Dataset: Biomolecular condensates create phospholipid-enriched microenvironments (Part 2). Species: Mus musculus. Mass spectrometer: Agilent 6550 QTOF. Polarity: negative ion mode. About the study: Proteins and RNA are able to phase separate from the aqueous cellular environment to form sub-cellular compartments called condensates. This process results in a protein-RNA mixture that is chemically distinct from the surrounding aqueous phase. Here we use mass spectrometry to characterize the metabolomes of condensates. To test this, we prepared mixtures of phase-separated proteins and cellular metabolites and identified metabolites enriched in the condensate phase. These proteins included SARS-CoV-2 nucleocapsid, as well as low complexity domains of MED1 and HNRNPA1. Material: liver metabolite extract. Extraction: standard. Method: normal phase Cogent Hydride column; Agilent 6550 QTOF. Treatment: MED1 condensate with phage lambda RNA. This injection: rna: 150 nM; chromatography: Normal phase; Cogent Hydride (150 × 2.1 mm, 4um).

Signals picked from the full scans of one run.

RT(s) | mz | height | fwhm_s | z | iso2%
36 | 342.000 | 2.5e6 | 4 | 1 | -
36 | 340.001 | 1.6e6 | 5 | 1 | -
36 | 267.015 | 1.1e6 | 5 | 1 | -
36 | 346.000 | 9.7e5 | 4 | 1 | -
36 | 660.043 | 5.5e5 | 3 | 1 | -
36 | 688.997 | 3.7e5 | 3 | - | -
36 | 631.089 | 2.8e5 | 4 | 1 | -
36 | 359.990 | 1.7e5 | 5 | - | -
36 | 338.007 | 8.7e4 | 11 | - | -
36 | 103.920 | 8.4e4 | 3 | - | -
36 | 300.007 | 8.3e4 | 8 | - | -
36 | 417.073 | 1.1e6 | 14 | 1 | 4
36 | 253.000 | 1.0e6 | 5 | 1 | 2
36 | 317.046 | 9.6e5 | 6 | 1 | -
36 | 252.015 | 9.0e5 | 6 | - | -
36 | 435.083 | 2.1e5 | 14 | 1 | -
36 | 449.099 | 2.0e5 | 15 | 1 | -
36 | 326.031 | 2.0e5 | 9 | 1 | -
36 | 607.131 | 1.8e5 | 7 | 1 | -
36 | 223.025 | 1.8e5 | 5 | - | -
36 | 125.996 | 1.7e5 | 5 | - | -
36 | 165.020 | 1.6e5 | 10 | - | -
36 | 104.001 | 1.2e5 | 4 | - | -
36 | 234.005 | 1.2e5 | 7 | - | -
36 | 433.068 | 8.9e4 | 10 | - | -
36 | 285.991 | 8.4e4 | 9 | - | -
36 | 335.047 | 7.5e4 | 7 | - | -
36 | 209.009 | 7.4e4 | 7 | - | -
36 | 164.035 | 7.3e4 | 10 | - | -
36 | 461.965 | 7.0e4 | 6 | - | -
36 | 82.006 | 7.0e4 | 5 | - | -
36 | 208.025 | 6.4e4 | 7 | - | -
36 | 191.020 | 5.4e4 | 15 | - | -
36 | 281.030 | 5.1e4 | 7 | - | -
36 | 418.030 | 5.0e4 | 10 | - | -
36 | 333.038 | 4.9e4 | 9 | - | -
36 | 373.083 | 4.5e4 | 14 | - | -
38 | 59.013 | 9.2e5 | 17 | - | -
38 | 219.488 | 4.4e5 | 14 | 2 | -
38 | 394.987 | 9.0e4 | 14 | - | -
38 | 350.997 | 8.6e4 | 15 | - | -
38 | 477.938 | 7.6e4 | 10 | - | -
38 | 94.981 | 5.2e4 | 15 | - | -
38 | 347.067 | 4.8e4 | 9 | - | -
39 | 145.039 | 6.0e5 | 15 | - | -
39 | 155.002 | 1.6e5 | 17 | - | -
39 | 123.044 | 1.2e5 | 15 | - | -
39 | 100.934 | 9.3e4 | 16 | - | -
39 | 138.985 | 5.6e4 | 18 | - | -
40 | 194.906 | 3.3e5 | 15 | - | -
40 | 130.946 | 1.3e5 | 16 | - | -
41 | 313.065 | 1.3e5 | 14 | 1 | -
41 | 162.983 | 1.1e5 | 18 | - | -
41 | 130.993 | 6.8e4 | 18 | - | -
41 | 132.923 | 6.2e4 | 16 | - | -
41 | 159.066 | 5.1e4 | 13 | - | -
41 | 227.202 | 4.8e4 | 15 | - | -
42 | 248.974 | 3.2e6 | 16 | - | -
42 | 255.233 | 1.7e5 | 16 | 1 | -
42 | 195.906 | 5.5e4 | 13 | - | -
42 | 220.989 | 5.2e4 | 19 | - | -
43 | 94.995 | 1.3e5 | 16 | - | -
43 | 405.022 | 5.8e4 | 13 | 1 | -
43 | 173.958 | 5.2e4 | 14 | - | -
44 | 234.923 | 5.0e5 | 14 | - | -
44 | 115.921 | 2.1e5 | 16 | - | -
44 | 283.264 | 1.4e5 | 16 | 1 | -
44 | 158.940 | 1.1e5 | 17 | - | -
44 | 246.940 | 1.0e5 | 14 | - | -
44 | 145.540 | 7.9e4 | 15 | - | -
44 | 118.993 | 7.5e4 | 18 | - | -
44 | 157.124 | 6.1e4 | 13 | - | -
44 | 174.955 | 6.1e4 | 14 | - | -
44 | 171.139 | 5.9e4 | 15 | - | -
44 | 241.217 | 4.6e4 | 13 | - | -
45 | 232.925 | 4.4e6 | 14 | - | -
45 | 292.892 | 2.0e6 | 13 | - | -
45 | 310.903 | 1.2e6 | 13 | - | -
45 | 305.100 | 1.1e6 | 14 | 1 | 2
45 | 116.929 | 1.1e6 | 15 | - | -
45 | 262.069 | 6.3e5 | 14 | 1 | -
45 | 292.946 | 6.0e5 | 14 | 1 | 14
45 | 233.925 | 5.9e5 | 14 | - | -
45 | 172.958 | 5.1e5 | 15 | - | -
45 | 370.869 | 3.5e5 | 12 | 1 | 23
45 | 294.890 | 3.0e5 | 13 | - | -
45 | 311.902 | 2.3e5 | 13 | - | -
45 | 312.900 | 1.9e5 | 13 | - | -
45 | 144.992 | 1.7e5 | 18 | - | -
45 | 258.921 | 1.1e5 | 14 | - | -
45 | 154.948 | 1.1e5 | 15 | - | -
45 | 431.088 | 9.0e4 | 15 | 1 | -
45 | 430.835 | 8.3e4 | 11 | 1 | 30
45 | 194.989 | 6.7e4 | 18 | - | -
45 | 235.923 | 5.8e4 | 14 | - | -
45 | 143.108 | 5.3e4 | 13 | - | -
45 | 276.993 | 5.2e4 | 17 | - | -
45 | 88.004 | 5.1e4 | 16 | - | -
45 | 416.088 | 5.0e4 | 13 | - | -
45 | 269.249 | 4.8e4 | 15 | - | -
45 | 244.989 | 4.6e4 | 17 | - | -
45 | 412.825 | 4.6e4 | 10 | - | -
46 | 291.084 | 6.4e6 | 15 | 1 | 2
46 | 336.899 | 3.7e5 | 13 | 1 | 16
46 | 293.891 | 3.5e5 | 14 | - | -
46 | 391.008 | 2.4e5 | 15 | 1 | 13
46 | 117.929 | 1.3e5 | 15 | - | -
46 | 335.902 | 8.6e4 | 13 | - | -
46 | 334.064 | 8.5e4 | 15 | - | -
46 | 352.858 | 8.3e4 | 12 | 1 | 21
46 | 249.978 | 7.3e4 | 17 | - | -
46 | 39.004 | 6.7e4 | 15 | - | -
46 | 192.991 | 5.0e4 | 17 | - | -
47 | 329.039 | 2.0e5 | 14 | 1 | -
47 | 290.099 | 1.5e5 | 14 | - | -
47 | 228.011 | 9.8e4 | 4 | - | -
47 | 207.995 | 7.5e4 | 4 | - | -
47 | 199.998 | 7.3e4 | 4 | - | -
47 | 114.934 | 5.4e4 | 15 | - | -
49 | 248.081 | 1.8e5 | 4 | - | -
50 | 298.945 | 2.1e7 | 9 | 1 | 5
50 | 265.149 | 5.0e6 | 5 | 1 | 4
50 | 649.126 | 2.4e6 | 11 | 1 | 7
50 | 321.044 | 5.0e5 | 4 | 1 | -
50 | 293.179 | 4.7e5 | 6 | 1 | -
50 | 309.174 | 4.1e5 | 5 | 1 | -
50 | 421.227 | 3.7e5 | 5 | 1 | -
50 | 98.949 | 3.4e5 | 6 | - | -
50 | 279.164 | 3.4e5 | 5 | 1 | -
50 | 489.277 | 2.4e5 | 10 | 1 | -
50 | 337.204 | 1.8e5 | 5 | - | -
50 | 212.003 | 1.7e5 | 5 | - | -
50 | 323.189 | 1.7e5 | 7 | - | -
50 | 307.195 | 1.6e5 | 5 | - | -
50 | 100.946 | 1.2e5 | 6 | - | -
50 | 333.008 | 1.1e5 | 5 | 1 | -
50 | 351.221 | 1.0e5 | 6 | - | -
50 | 349.003 | 9.6e4 | 6 | - | -
50 | 381.235 | 9.2e4 | 4 | - | -
50 | 187.007 | 8.2e4 | 5 | - | -
50 | 367.222 | 6.6e4 | 5 | - | -
50 | 395.249 | 6.6e4 | 4 | - | -
50 | 201.023 | 5.6e4 | 5 | - | -
51 | 311.170 | 1.1e7 | 12 | 1 | 4
51 | 325.185 | 9.5e6 | 7 | 1 | 5
51 | 339.201 | 5.7e6 | 6 | 1 | 5
51 | 297.154 | 3.0e6 | 18 | 1 | -
51 | 435.958 | 8.9e5 | 8 | 1 | 8
51 | 417.211 | 3.8e5 | 5 | 1 | -
51 | 280.953 | 3.3e5 | 9 | - | -
51 | 353.208 | 1.8e5 | 6 | 1 | -
51 | 188.984 | 9.4e4 | 22 | - | -
51 | 421.942 | 8.6e4 | 9 | - | -
51 | 172.992 | 8.5e4 | 5 | - | -
51 | 439.124 | 7.3e4 | 5 | - | -
51 | 403.195 | 6.6e4 | 7 | - | -
51 | 574.243 | 5.8e4 | 16 | - | -
51 | 588.259 | 5.4e4 | 13 | - | -
52 | 617.275 | 2.4e5 | 18 | 1 | -
52 | 603.259 | 2.3e5 | 20 | 1 | 11
52 | 631.291 | 1.7e5 | 16 | 1 | -
52 | 134.895 | 1.2e5 | 7 | - | -
52 | 411.094 | 1.2e5 | 7 | - | -
52 | 425.109 | 1.0e5 | 7 | - | -
52 | 557.238 | 9.2e4 | 12 | 1 | -
53 | 589.245 | 7.1e4 | 19 | 1 | -
56 | 666.394 | 5.9e4 | 16 | - | -
60 | 651.376 | 2.8e5 | 18 | 1 | 17
60 | 254.982 | 1.6e5 | 14 | - | -
60 | 665.391 | 1.4e5 | 17 | - | -
61 | 637.360 | 3.4e5 | 17 | 1 | 15
61 | 623.344 | 2.6e5 | 17 | 1 | 16
61 | 609.328 | 1.2e5 | 17 | 1 | 16
66 | 124.985 | 6.2e4 | 16 | - | -
66 | 675.316 | 4.9e4 | 13 | 1 | 24
68 | 61.988 | 1.4e6 | 20 | - | -
68 | 411.094 | 1.5e5 | 5 | - | -
68 | 425.110 | 1.2e5 | 5 | - | -
68 | 412.118 | 6.6e4 | 10 | - | -
68 | 397.078 | 6.1e4 | 5 | - | -
68 | 439.125 | 5.7e4 | 5 | - | -
68 | 426.132 | 4.9e4 | 10 | 1 | -
69 | 161.915 | 1.8e6 | 6 | - | -
69 | 207.013 | 4.0e5 | 14 | 1 | 8
69 | 162.914 | 1.9e5 | 6 | - | -
69 | 115.921 | 1.4e5 | 6 | - | -
69 | 110.976 | 1.1e5 | 10 | - | -
69 | 159.920 | 8.4e4 | 5 | - | -
69 | 163.914 | 5.9e4 | 5 | - | -
70 | 178.845 | 9.9e4 | 4 | - | -
70 | 180.842 | 9.3e4 | 4 | - | -
71 | 133.992 | 5.4e6 | 5 | 1 | 4
71 | 112.986 | 5.9e5 | 14 | - | -
71 | 200.003 | 4.4e5 | 5 | - | -
71 | 268.991 | 3.8e5 | 4 | - | -
71 | 80.965 | 3.4e5 | 5 | - | -
71 | 485.282 | 3.3e5 | 5 | 1 | -
71 | 209.049 | 2.4e5 | 4 | - | -
71 | 233.917 | 2.0e5 | 4 | - | -
71 | 171.012 | 1.7e5 | 4 | - | -
71 | 162.983 | 1.5e5 | 27 | - | -
71 | 118.993 | 9.0e4 | 27 | - | -
71 | 194.990 | 8.2e4 | 28 | - | -
71 | 168.990 | 7.6e4 | 62 | - | -
71 | 130.993 | 7.5e4 | 29 | - | -
71 | 276.994 | 6.7e4 | 29 | - | -
71 | 164.002 | 6.0e4 | 4 | - | -
71 | 244.989 | 6.0e4 | 32 | - | -
71 | 326.991 | 5.8e4 | 30 | - | -
71 | 192.991 | 5.4e4 | 30 | - | -
71 | 180.990 | 4.8e4 | 31 | - | -
71 | 473.282 | 4.7e4 | 5 | - | -
71 | 309.000 | 4.5e4 | 33 | 1 | -
72 | 324.004 | 1.5e5 | 5 | - | -
72 | 144.992 | 1.3e5 | 27 | - | -
72 | 68.996 | 1.2e5 | 15 | - | -
72 | 215.023 | 6.6e4 | 7 | - | -
73 | 512.268 | 3.6e5 | 6 | 1 | 9
74 | 426.082 | 2.1e5 | 8 | 1 | 7
74 | 137.892 | 5.0e4 | 28 | - | -
74 | 397.068 | 4.9e4 | 6 | - | -
75 | 134.895 | 1.3e6 | 28 | - | -
75 | 136.892 | 4.4e5 | 29 | - | -
75 | 135.895 | 1.5e5 | 29 | - | -
76 | 132.901 | 6.6e4 | 30 | - | -
76 | 153.869 | 5.5e4 | 23 | - | -
76 | 636.277 | 4.8e4 | 4 | - | -
77 | 171.005 | 2.9e5 | 5 | - | -
78 | 946.349 | 9.9e5 | 7 | 1 | 18
79 | 919.331 | 9.5e5 | 8 | 1 | 47
79 | 473.306 | 3.2e5 | 6 | 1 | 8
79 | 801.987 | 7.7e4 | 5 | - | -
81 | 417.243 | 1.2e5 | 6 | 1 | -
81 | 129.019 | 7.6e4 | 13 | - | -
81 | 671.267 | 4.8e4 | 22 | 1 | -
82 | 311.202 | 1.5e6 | 6 | 1 | 3
82 | 252.986 | 9.1e4 | 5 | - | -
82 | 191.020 | 9.0e4 | 17 | - | -
82 | 254.984 | 7.3e4 | 12 | - | -
83 | 255.139 | 1.5e5 | 5 | 1 | -
83 | 613.460 | 5.8e4 | 4 | - | -
84 | 561.488 | 1.5e5 | 4 | - | -
84 | 519.251 | 6.3e4 | 6 | 1 | 41
84 | 259.010 | 5.7e4 | 17 | - | -
84 | 563.503 | 4.9e4 | 4 | - | -
85 | 34.968 | 4.5e5 | 7 | - | -
85 | 255.233 | 4.0e5 | 5 | 1 | -
85 | 319.240 | 3.1e5 | 4 | 1 | 31
85 | 283.265 | 2.1e5 | 4 | - | -
85 | 36.965 | 2.1e5 | 7 | - | -
85 | 317.225 | 1.6e5 | 4 | - | -
85 | 281.249 | 8.5e4 | 3 | - | -
85 | 152.036 | 5.4e4 | 5 | - | -
85 | 292.213 | 4.8e4 | 4 | - | -
85 | 207.139 | 4.7e4 | 5 | - | -
86 | 410.222 | 1.8e6 | 5 | 1 | 31
86 | 138.020 | 6.2e5 | 5 | 1 | -
86 | 437.241 | 4.6e5 | 7 | 1 | 6
86 | 498.290 | 3.4e5 | 13 | 1 | 9
86 | 393.278 | 1.6e5 | 5 | 1 | 34
86 | 395.136 | 7.8e4 | 6 | 1 | -
87 | 332.141 | 3.4e5 | 6 | 1 | -
87 | 368.117 | 2.2e5 | 6 | 1 | 34
87 | 333.220 | 1.9e5 | 4 | - | -
87 | 372.304 | 1.2e5 | 5 | 1 | 34
87 | 297.244 | 9.5e4 | 5 | - | -
87 | 365.246 | 5.0e4 | 6 | - | -
88 | 242.177 | 1.0e5 | 6 | - | -
88 | 239.092 | 4.8e4 | 7 | - | -
89 | 293.177 | 3.2e5 | 5 | 1 | -
89 | 329.153 | 9.8e4 | 5 | - | -
89 | 170.002 | 8.3e4 | 5 | - | -
89 | 142.007 | 7.7e4 | 5 | - | -
89 | 211.098 | 6.8e4 | 9 | - | -
90 | 162.020 | 2.5e5 | 6 | 1 | -
90 | 421.154 | 1.3e5 | 5 | 1 | 36
90 | 300.039 | 7.5e4 | 20 | - | -
92 | 465.297 | 5.3e4 | 4 | - | -
92 | 404.293 | 5.0e4 | 13 | - | -
93 | 403.066 | 4.8e4 | 10 | - | -
94 | 153.005 | 5.3e4 | 6 | - | -
94 | 188.982 | 5.0e4 | 4 | - | -
95 | 183.067 | 6.7e4 | 7 | - | -
96 | 406.307 | 4.6e4 | 5 | - | -
97 | 315.042 | 1.6e6 | 19 | 1 | 2
97 | 116.929 | 9.1e4 | 36 | - | -
98 | 186.967 | 9.3e5 | 5 | 1 | 43
98 | 208.935 | 3.5e5 | 15 | - | -
98 | 210.932 | 1.5e5 | 15 | - | -
98 | 453.132 | 1.3e5 | 5 | 1 | 39
98 | 158.939 | 7.3e4 | 8 | - | -
98 | 288.089 | 4.6e4 | 4 | - | -
100 | 241.013 | 2.1e5 | 5 | 1 | 32
100 | 194.906 | 5.1e4 | 5 | - | -
100 | 330.919 | 4.7e4 | 6 | - | -
100 | 242.176 | 4.6e4 | 6 | - | -
101 | 396.021 | 2.6e5 | 4 | - | -
101 | 398.017 | 1.4e5 | 4 | - | -
101 | 535.123 | 1.1e5 | 15 | 1 | 21
101 | 254.015 | 1.1e5 | 32 | - | -
103 | 514.285 | 7.6e6 | 4 | 1 | 8
103 | 497.168 | 3.0e6 | 6 | 1 | 11
103 | 483.152 | 6.1e5 | 6 | 1 | 12
103 | 512.269 | 5.2e5 | 4 | 1 | -
103 | 124.991 | 5.1e5 | 4 | - | -
103 | 80.965 | 3.8e5 | 5 | - | -
103 | 152.002 | 3.8e5 | 4 | - | -
103 | 163.018 | 2.8e5 | 4 | - | -
103 | 511.183 | 2.3e5 | 6 | 1 | 13
103 | 110.976 | 2.0e5 | 5 | - | -
103 | 166.018 | 1.8e5 | 4 | - | -
103 | 469.136 | 1.6e5 | 6 | 1 | 12
103 | 136.007 | 1.4e5 | 4 | - | -
103 | 427.030 | 9.0e4 | 9 | - | -
103 | 530.279 | 9.0e4 | 5 | 1 | -
103 | 447.134 | 8.3e4 | 4 | - | -
103 | 196.029 | 7.5e4 | 4 | - | -
103 | 261.028 | 6.4e4 | 5 | - | -
103 | 167.003 | 5.7e4 | 5 | - | -
103 | 180.033 | 5.7e4 | 5 | - | -
103 | 94.981 | 4.9e4 | 13 | - | -
104 | 248.081 | 1.8e6 | 4 | 2 | -
104 | 305.099 | 8.8e5 | 17 | 1 | 3
104 | 262.069 | 5.9e5 | 69 | 1 | -
104 | 241.073 | 3.4e5 | 5 | 2 | -
104 | 230.964 | 2.1e5 | 5 | - | -
104 | 249.080 | 2.1e5 | 4 | 2 | -
104 | 220.988 | 2.0e5 | 5 | - | -
104 | 255.088 | 1.4e5 | 4 | 2 | -
104 | 238.979 | 1.4e5 | 4 | - | -
104 | 286.970 | 1.3e5 | 4 | - | -
104 | 290.099 | 1.3e5 | 18 | - | -
104 | 995.341 | 1.1e5 | 4 | 1 | -
104 | 1012.458 | 9.9e4 | 4 | 1 | -
104 | 234.064 | 9.7e4 | 5 | 2 | -
104 | 252.998 | 8.4e4 | 37 | - | -
104 | 270.986 | 7.5e4 | 9 | - | -
104 | 495.151 | 5.9e4 | 5 | - | -
104 | 399.057 | 4.6e4 | 5 | - | -
105 | 188.982 | 3.6e5 | 5 | - | -
105 | 806.374 | 2.0e5 | 10 | 1 | 15
105 | 138.985 | 1.8e5 | 5 | - | -
105 | 170.991 | 1.6e5 | 5 | - | -
105 | 202.998 | 5.1e4 | 13 | - | -
106 | 142.998 | 3.0e5 | 23 | 1 | -
106 | 153.869 | 1.7e5 | 8 | - | -
106 | 208.986 | 1.5e5 | 22 | - | -
106 | 255.233 | 1.4e5 | 10 | 1 | -
106 | 155.866 | 1.2e5 | 8 | - | -
106 | 111.009 | 1.2e5 | 24 | - | -
106 | 210.984 | 5.7e4 | 22 | - | -
107 | 226.997 | 5.7e6 | 21 | 1 | 33
107 | 403.066 | 3.2e5 | 9 | 1 | 7
107 | 173.009 | 3.0e5 | 22 | 1 | -
107 | 99.009 | 1.3e5 | 23 | - | -
107 | 374.050 | 5.6e4 | 8 | - | -
108 | 789.258 | 3.2e5 | 22 | 1 | 19
108 | 303.000 | 6.7e4 | 11 | - | -
108 | 775.242 | 6.4e4 | 22 | 1 | 20
109 | 59.013 | 7.6e5 | 11 | 1 | -
111 | 155.002 | 1.1e5 | 17 | - | -
113 | 165.020 | 2.0e5 | 15 | - | -
113 | 191.020 | 1.9e5 | 29 | - | -
113 | 145.013 | 5.6e4 | 25 | - | -
113 | 121.029 | 5.3e4 | 16 | - | -
114 | 129.019 | 1.6e5 | 29 | - | -
114 | 417.074 | 1.5e5 | 52 | 1 | -
115 | 57.034 | 4.7e4 | 29 | - | -
116 | 130.956 | 1.6e5 | 23 | - | -
116 | 213.013 | 7.1e4 | 54 | - | -
117 | 132.954 | 6.1e4 | 22 | - | -
119 | 208.935 | 2.6e5 | 12 | - | -
119 | 210.932 | 1.1e5 | 13 | - | -
119 | 147.030 | 7.5e4 | 25 | - | -
121 | 181.051 | 5.8e4 | 23 | - | -
122 | 112.986 | 3.7e5 | 248 | - | -
130 | 118.993 | 5.1e4 | 137 | - | -
131 | 68.996 | 8.9e4 | 239 | - | -
135 | 279.039 | 5.4e5 | 14 | 1 | 33
136 | 234.065 | 7.1e4 | 54 | 2 | -
136 | 487.131 | 5.7e4 | 9 | - | -
137 | 243.063 | 4.1e5 | 12 | 1 | -
137 | 241.073 | 2.6e5 | 54 | 2 | -
137 | 381.007 | 1.3e5 | 12 | 1 | 18
137 | 255.088 | 1.1e5 | 32 | - | -
137 | 370.115 | 1.0e5 | 12 | 2 | -
138 | 248.081 | 1.4e6 | 30 | 2 | -
138 | 249.080 | 1.7e5 | 29 | 2 | -
138 | 325.178 | 6.0e4 | 34 | - | -
139 | 315.042 | 1.1e6 | 138 | 1 | 3
139 | 242.177 | 1.1e5 | 23 | 1 | -
139 | 144.993 | 1.1e5 | 53 | - | -
139 | 293.177 | 7.2e4 | 57 | - | -
141 | 157.037 | 3.0e5 | 14 | 1 | -
142 | 184.008 | 2.0e5 | 21 | 1 | 8
143 | 340.001 | 9.4e4 | 196 | - | -
145 | 136.007 | 8.7e4 | 20 | - | -
145 | 298.060 | 7.9e4 | 16 | - | -
148 | 343.996 | 9.7e5 | 202 | 1 | 4
148 | 103.040 | 2.0e5 | 23 | - | -
